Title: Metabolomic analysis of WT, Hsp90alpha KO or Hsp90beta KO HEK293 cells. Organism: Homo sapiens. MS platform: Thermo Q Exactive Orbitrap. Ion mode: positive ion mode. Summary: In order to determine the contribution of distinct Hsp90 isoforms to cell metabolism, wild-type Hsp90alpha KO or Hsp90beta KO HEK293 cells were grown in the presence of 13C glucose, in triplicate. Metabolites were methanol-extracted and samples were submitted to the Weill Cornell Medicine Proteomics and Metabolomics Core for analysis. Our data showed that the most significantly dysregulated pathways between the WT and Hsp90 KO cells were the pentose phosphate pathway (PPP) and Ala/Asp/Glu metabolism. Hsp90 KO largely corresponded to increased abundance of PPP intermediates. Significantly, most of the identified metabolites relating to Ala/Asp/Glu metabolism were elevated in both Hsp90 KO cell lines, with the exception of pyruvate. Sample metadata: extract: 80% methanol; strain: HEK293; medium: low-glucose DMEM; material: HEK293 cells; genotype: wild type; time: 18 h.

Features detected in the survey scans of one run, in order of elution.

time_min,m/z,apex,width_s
16.30,130.154,3.7e4,20
16.34,102.131,6.4e4,46
16.36,300.891,2.7e4,66
16.41,240.925,1.4e5,66
16.41,412.895,3.3e4,69
16.41,297.916,3.3e4,65
16.41,438.855,2.8e4,61
16.43,222.000,3.9e4,119
16.43,132.077,3.5e4,10
16.47,218.984,4.7e4,85
16.49,331.944,3.9e4,64
16.51,480.070,6.6e4,16
16.54,475.053,1.8e5,18
16.58,497.035,8.1e4,17
16.62,456.858,5.6e4,57
16.62,130.154,3.5e4,37
16.62,132.077,3.2e4,25
16.65,293.989,3.0e4,75
16.67,382.865,6.9e4,50
16.67,220.925,3.2e4,53
16.73,298.944,5.1e4,55
16.73,162.907,2.8e4,30
16.75,234.077,9.3e4,90
16.75,376.892,2.8e4,60
16.78,262.907,2.9e5,57
16.78,180.904,3.2e4,56
16.78,168.946,3.0e4,29
16.78,204.922,2.7e4,39
16.78,263.941,2.7e4,38
16.80,183.975,1.6e5,68
16.80,284.888,5.2e4,39
16.80,454.869,3.2e4,42
16.82,128.953,2.6e5,38
16.82,341.959,2.6e4,66
16.84,222.914,5.5e4,38
16.86,244.896,3.7e4,35
16.86,186.912,3.3e4,35
16.86,377.926,3.1e4,59
16.93,110.060,7.1e4,332
16.95,141.091,3.4e4,264
16.97,585.952,3.8e4,29
16.99,423.032,3.5e4,20
16.99,563.970,3.3e4,28
17.01,142.086,5.1e4,329
17.01,555.146,4.9e4,16
17.01,368.047,4.0e4,20
17.01,159.065,2.8e4,247
17.03,168.123,8.1e4,309
17.03,787.062,4.9e4,14
17.03,146.118,3.2e4,314
17.03,171.102,3.2e4,303
17.03,89.060,3.2e4,316
17.05,660.172,3.7e5,11
17.05,276.071,2.0e5,15
17.05,360.032,2.0e5,15
17.05,258.061,1.2e5,15
17.05,367.044,8.6e4,23
17.05,428.037,8.2e4,24
17.05,204.045,7.0e4,127
17.05,331.002,6.2e4,163
17.05,401.050,4.6e4,19
17.05,367.134,4.4e4,13
17.05,326.090,4.3e4,14
17.05,240.050,4.1e4,15
17.05,765.081,4.1e4,13
17.05,156.138,4.1e4,229
17.05,150.091,3.7e4,315
17.05,561.980,3.6e4,20
17.05,583.962,3.3e4,19
17.05,458.000,3.2e4,20
17.05,423.082,3.1e4,15
17.05,385.072,2.8e4,16
17.05,643.145,2.6e4,13
17.07,687.110,3.1e5,15
17.07,339.103,2.3e5,15
17.07,327.008,2.0e5,374
17.07,194.045,1.9e5,14
17.07,406.055,1.6e5,18
17.07,329.005,1.6e5,367
17.07,391.284,1.6e5,370
17.07,286.055,1.3e5,15
17.07,144.138,7.6e4,354
17.07,667.104,7.1e4,13
17.07,785.086,5.9e4,18
17.07,986.197,5.5e4,7
17.07,689.085,5.3e4,15
17.07,73.902,5.3e4,10
17.07,199.169,4.7e4,355
17.07,465.993,4.5e4,23
17.07,465.021,4.2e4,24
17.07,442.023,3.9e4,19
17.07,425.140,3.9e4,13
17.07,153.102,3.6e4,314
17.07,80.518,3.1e4,11
17.07,176.034,3.0e4,13
17.07,681.097,3.0e4,10
17.07,165.102,2.9e4,253
17.09,212.055,1.4e5,13
17.09,464.004,5.2e4,19
17.09,807.068,3.9e4,19
17.09,711.068,3.4e4,14
17.09,459.049,3.3e4,18
17.09,138.103,3.2e4,312
17.09,535.077,2.8e4,14
17.12,709.092,5.4e4,16
17.12,382.014,3.0e4,19
17.14,464.018,2.8e5,25
17.14,217.107,6.4e4,254
17.14,225.072,4.1e4,72
17.14,410.004,3.2e4,28
17.14,543.984,3.2e4,25
17.14,522.002,2.9e4,18
17.16,388.022,1.5e5,27
17.16,159.157,4.9e4,335
17.16,113.071,4.8e4,333
17.16,145.134,4.3e4,276
17.16,109.076,4.1e4,230
17.16,177.148,3.0e4,316
17.18,486.000,8.7e4,29
17.18,236.113,7.2e4,269
17.18,234.133,4.8e4,258
17.18,130.154,3.6e4,13
17.18,154.061,2.7e4,240
17.20,131.118,2.3e5,376
17.20,143.081,6.4e4,357
17.20,111.092,5.1e4,372
17.20,156.102,5.0e4,330
17.20,141.102,3.5e4,314
17.22,188.176,1.4e5,66
17.22,100.076,1.3e5,370
17.22,81.053,6.5e4,303
17.22,507.981,3.9e4,27
17.22,583.976,3.0e4,18
17.24,88.076,2.0e5,374
17.24,181.163,5.3e4,336
17.24,149.060,4.3e4,269
17.24,108.057,3.2e4,291
17.26,138.086,4.2e4,295
17.29,203.061,1.0e5,122
17.29,169.097,3.4e4,59
17.31,102.131,7.3e4,16
17.31,130.164,4.1e4,34
17.33,222.005,5.5e4,27
17.33,142.050,3.8e4,328
17.33,170.117,3.6e4,327
17.33,160.034,3.0e4,320
17.35,100.112,8.9e4,359
17.35,130.154,3.8e4,38
17.35,240.011,3.3e4,108
17.35,210.170,3.1e4,318
17.37,165.051,2.3e5,194
17.39,146.154,4.8e4,318
17.39,103.125,3.8e4,259
17.39,264.011,3.4e4,112
17.39,182.982,2.9e4,16
17.39,228.064,2.8e4,127
17.42,151.096,1.7e5,386
17.42,116.143,9.7e4,357
17.42,135.102,5.9e4,304
17.42,301.967,3.3e4,55
17.42,102.132,3.1e4,26
17.42,152.128,3.0e4,206
17.44,74.060,2.4e5,376
17.44,124.076,6.5e4,332
17.44,162.034,5.7e4,135
17.44,151.087,4.7e4,327
17.44,259.961,4.3e4,18
17.44,339.970,3.7e4,28
17.44,198.001,3.6e4,32
17.44,169.086,3.4e4,163
17.44,331.944,2.7e4,19
17.46,96.044,1.3e5,333
17.46,195.977,1.1e5,51
17.46,240.925,1.0e5,18
17.46,200.932,9.5e4,18
17.46,298.944,6.4e4,17
17.46,139.087,6.3e4,335
17.46,146.081,5.4e4,323
17.46,158.922,3.4e4,19
17.46,206.055,3.3e4,25
17.46,245.071,3.2e4,141
17.46,180.904,3.0e4,16
17.46,262.981,2.8e4,18
17.46,247.004,2.7e4,22
17.46,144.927,2.7e4,17
17.48,186.034,3.1e5,150
17.48,227.060,2.6e5,185
17.48,89.071,1.8e5,376
17.48,104.992,9.4e4,30
17.48,186.912,5.4e4,16
17.48,382.865,4.8e4,16
17.48,172.097,4.0e4,325
17.48,211.096,4.0e4,305
17.48,168.946,3.8e4,17
17.48,186.995,2.9e4,14
17.52,179.092,7.8e4,5
17.52,196.119,5.7e4,5
19.41,130.050,3.0e5,18
19.41,147.076,2.9e5,7
19.41,158.012,2.5e5,6
